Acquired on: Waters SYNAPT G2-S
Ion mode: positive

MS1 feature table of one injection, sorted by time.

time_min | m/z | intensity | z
0.95 | 162.077 | 1.5e3 | -
0.95 | 280.165 | 1.2e3 | -
0.95 | 165.103 | 1.1e3 | -
0.95 | 319.099 | 9.4e2 | -
0.95 | 600.214 | 7.2e2 | -
0.95 | 330.118 | 6.9e2 | -
0.95 | 355.063 | 6.5e2 | -
0.95 | 335.073 | 4.9e2 | -
0.95 | 288.104 | 4.1e2 | -
0.95 | 147.077 | 3.8e2 | -
0.96 | 421.084 | 4.2e3 | -
0.96 | 289.089 | 3.0e3 | -
0.96 | 139.051 | 2.3e3 | -
0.96 | 621.142 | 1.8e3 | -
0.96 | 225.087 | 1.7e3 | -
0.96 | 359.039 | 1.6e3 | -
0.96 | 185.042 | 1.6e3 | -
0.96 | 186.076 | 1.5e3 | -
0.96 | 483.085 | 1.4e3 | -
0.96 | 206.103 | 1.1e3 | -
0.96 | 207.113 | 1.1e3 | -
0.96 | 361.038 | 1.0e3 | -
0.96 | 327.070 | 7.7e2 | -
0.96 | 188.056 | 7.3e2 | -
0.96 | 176.073 | 7.3e2 | -
0.96 | 190.052 | 7.3e2 | -
0.96 | 224.104 | 6.5e2 | -
0.96 | 616.764 | 4.7e2 | -
0.96 | 237.124 | 4.0e2 | -
0.98 | 304.102 | 5.8e3 | -
0.98 | 128.071 | 5.6e3 | -
0.98 | 258.109 | 4.2e3 | -
0.98 | 142.050 | 3.7e3 | -
0.98 | 226.119 | 3.5e3 | -
0.98 | 370.172 | 2.3e3 | -
0.98 | 515.209 | 2.3e3 | -
0.98 | 178.097 | 1.7e3 | -
0.98 | 196.097 | 1.7e3 | -
0.98 | 224.055 | 1.3e3 | -
0.98 | 143.118 | 8.0e2 | -
0.98 | 148.076 | 7.3e2 | -
0.98 | 291.155 | 7.1e2 | -
0.98 | 171.076 | 5.0e2 | -
1.00 | 178.090 | 6.5e3 | -
1.00 | 185.092 | 4.1e3 | -
1.00 | 198.075 | 3.2e3 | -
1.00 | 167.082 | 2.5e3 | -
1.00 | 149.071 | 2.0e3 | -
1.00 | 169.133 | 1.9e3 | -
1.00 | 202.053 | 1.6e3 | -
1.00 | 250.155 | 1.4e3 | -
1.00 | 243.045 | 8.4e2 | -
1.00 | 193.097 | 5.9e2 | -
1.00 | 274.092 | 4.8e2 | -
1.00 | 343.198 | 3.9e2 | -
1.01 | 215.139 | 4.2e3 | -
1.01 | 442.098 | 3.2e3 | -
1.01 | 210.076 | 2.4e3 | -
1.01 | 194.081 | 2.3e3 | -
1.01 | 282.134 | 2.1e3 | -
1.01 | 132.103 | 1.9e3 | -
1.01 | 407.116 | 1.5e3 | -
1.01 | 270.095 | 1.4e3 | -
1.01 | 429.137 | 1.4e3 | -
1.01 | 423.087 | 1.4e3 | -
1.01 | 300.144 | 1.3e3 | -
1.01 | 180.087 | 1.2e3 | -
1.01 | 311.135 | 1.1e3 | -
1.01 | 230.101 | 1.0e3 | -
1.01 | 371.058 | 1.0e3 | -
1.01 | 129.015 | 5.0e2 | -
1.03 | 126.092 | 5.1e3 | -
1.03 | 223.144 | 4.8e3 | -
1.03 | 225.124 | 4.6e3 | -
1.03 | 305.089 | 4.3e3 | -
1.03 | 249.123 | 3.1e3 | -
1.03 | 104.071 | 2.6e3 | -
1.03 | 119.036 | 1.4e3 | -
1.03 | 179.118 | 1.3e3 | -
1.03 | 298.092 | 1.3e3 | -
1.03 | 367.170 | 1.1e3 | -
1.03 | 196.059 | 9.1e2 | -
1.03 | 187.018 | 7.6e2 | -
1.03 | 128.107 | 7.3e2 | -
1.03 | 164.107 | 6.6e2 | -
1.03 | 338.088 | 6.1e2 | -
1.05 | 146.060 | 4.9e3 | -
1.05 | 361.208 | 3.9e3 | -
1.05 | 237.087 | 3.2e3 | -
1.05 | 154.087 | 2.7e3 | -
1.05 | 368.077 | 2.1e3 | -
1.05 | 311.124 | 2.0e3 | -
1.05 | 402.144 | 1.7e3 | -
1.05 | 348.052 | 1.2e3 | -
1.05 | 332.077 | 1.1e3 | -
1.05 | 140.034 | 1.1e3 | -
1.05 | 314.067 | 8.6e2 | -
1.05 | 138.092 | 5.2e2 | -
1.05 | 279.134 | 4.9e2 | -
1.07 | 150.055 | 4.7e3 | -
1.07 | 215.103 | 2.2e3 | -
1.07 | 170.093 | 2.2e3 | -
1.07 | 287.073 | 1.6e3 | -
1.07 | 134.028 | 1.4e3 | -
1.07 | 197.092 | 1.3e3 | -
1.07 | 176.038 | 1.3e3 | -
1.07 | 340.063 | 1.3e3 | -
1.07 | 260.022 | 1.2e3 | -
1.07 | 303.047 | 1.0e3 | -
1.07 | 492.254 | 9.3e2 | -
1.07 | 257.057 | 7.8e2 | -
1.07 | 332.096 | 5.7e2 | -
1.07 | 227.051 | 5.4e2 | -
1.08 | 174.055 | 3.8e3 | -
1.08 | 186.077 | 3.0e3 | -
1.08 | 616.258 | 1.7e3 | -
1.08 | 267.095 | 1.6e3 | -
1.08 | 159.075 | 1.2e3 | -
1.08 | 135.056 | 1.1e3 | -
1.08 | 339.114 | 1.0e3 | -
1.08 | 150.103 | 8.6e2 | -
1.08 | 329.084 | 8.3e2 | -
1.08 | 214.120 | 6.1e2 | -
1.08 | 488.199 | 4.2e2 | -
1.11 | 108.045 | 4.9e3 | -
1.11 | 132.102 | 4.1e3 | -
1.11 | 168.065 | 3.8e3 | -
1.11 | 310.176 | 2.4e3 | -
1.11 | 144.066 | 1.9e3 | -
1.11 | 416.178 | 1.9e3 | -
1.11 | 152.071 | 1.5e3 | -
1.11 | 259.129 | 1.0e3 | -
1.11 | 249.135 | 9.4e2 | -
1.11 | 159.029 | 8.5e2 | -
1.11 | 508.735 | 7.5e2 | -
1.11 | 262.092 | 6.8e2 | -
1.11 | 202.107 | 6.6e2 | -
1.13 | 303.112 | 7.3e3 | -
1.13 | 110.060 | 4.8e3 | -
1.13 | 158.081 | 4.4e3 | -
1.13 | 127.039 | 4.0e3 | -
1.13 | 302.182 | 2.8e3 | -
1.13 | 122.025 | 1.9e3 | -
1.13 | 140.071 | 1.4e3 | -
1.13 | 237.019 | 1.1e3 | -
1.13 | 207.076 | 8.8e2 | -
1.13 | 176.092 | 7.3e2 | -
1.13 | 432.091 | 3.9e2 | -
1.13 | 258.092 | 3.8e2 | -
1.15 | 114.067 | 5.5e3 | -
1.15 | 233.113 | 5.1e3 | 1
1.15 | 230.113 | 4.6e3 | -
1.15 | 187.108 | 3.1e3 | -
1.15 | 343.161 | 2.9e3 | -
1.15 | 127.123 | 2.7e3 | -
1.15 | 244.129 | 2.0e3 | -
1.15 | 125.071 | 1.3e3 | -
1.15 | 255.097 | 9.3e2 | -
1.15 | 421.083 | 8.7e2 | -
1.15 | 110.096 | 7.6e2 | -
1.15 | 146.081 | 6.3e2 | -
1.15 | 151.087 | 5.5e2 | -
1.16 | 210.076 | 2.4e3 | -
1.16 | 208.100 | 2.3e3 | -
1.16 | 100.076 | 2.0e3 | -
1.16 | 143.082 | 1.5e3 | -
1.16 | 222.076 | 6.0e2 | -
1.16 | 304.081 | 5.7e2 | -
1.16 | 172.061 | 4.0e2 | -
1.16 | 144.993 | 3.5e2 | -
1.18 | 148.040 | 6.7e3 | -
1.18 | 359.037 | 6.1e3 | -
1.18 | 230.139 | 3.7e3 | -
1.18 | 193.101 | 3.6e3 | -
1.18 | 294.155 | 3.0e3 | -
1.18 | 198.124 | 2.8e3 | -
1.18 | 212.053 | 1.3e3 | -
1.18 | 167.032 | 1.3e3 | -
1.18 | 243.145 | 1.1e3 | -
1.18 | 321.082 | 1.1e3 | -
1.18 | 356.182 | 1.0e3 | -
1.18 | 261.145 | 9.9e2 | -
1.18 | 224.128 | 9.8e2 | -
1.18 | 260.197 | 9.4e2 | -
1.18 | 273.109 | 6.3e2 | -
1.18 | 152.082 | 5.6e2 | -
1.18 | 203.049 | 5.1e2 | -
1.18 | 288.104 | 4.5e2 | -
1.18 | 243.134 | 4.4e2 | -
1.18 | 514.082 | 4.0e2 | -
1.20 | 175.108 | 7.7e3 | -
1.20 | 200.103 | 7.2e3 | -
1.20 | 160.097 | 6.9e3 | -
1.20 | 255.074 | 6.3e3 | -
1.20 | 258.134 | 5.0e3 | -
1.20 | 115.087 | 4.8e3 | -
1.20 | 215.139 | 4.6e3 | 1
1.20 | 240.104 | 2.7e3 | -
1.20 | 382.150 | 2.3e3 | -
1.20 | 146.060 | 2.3e3 | -
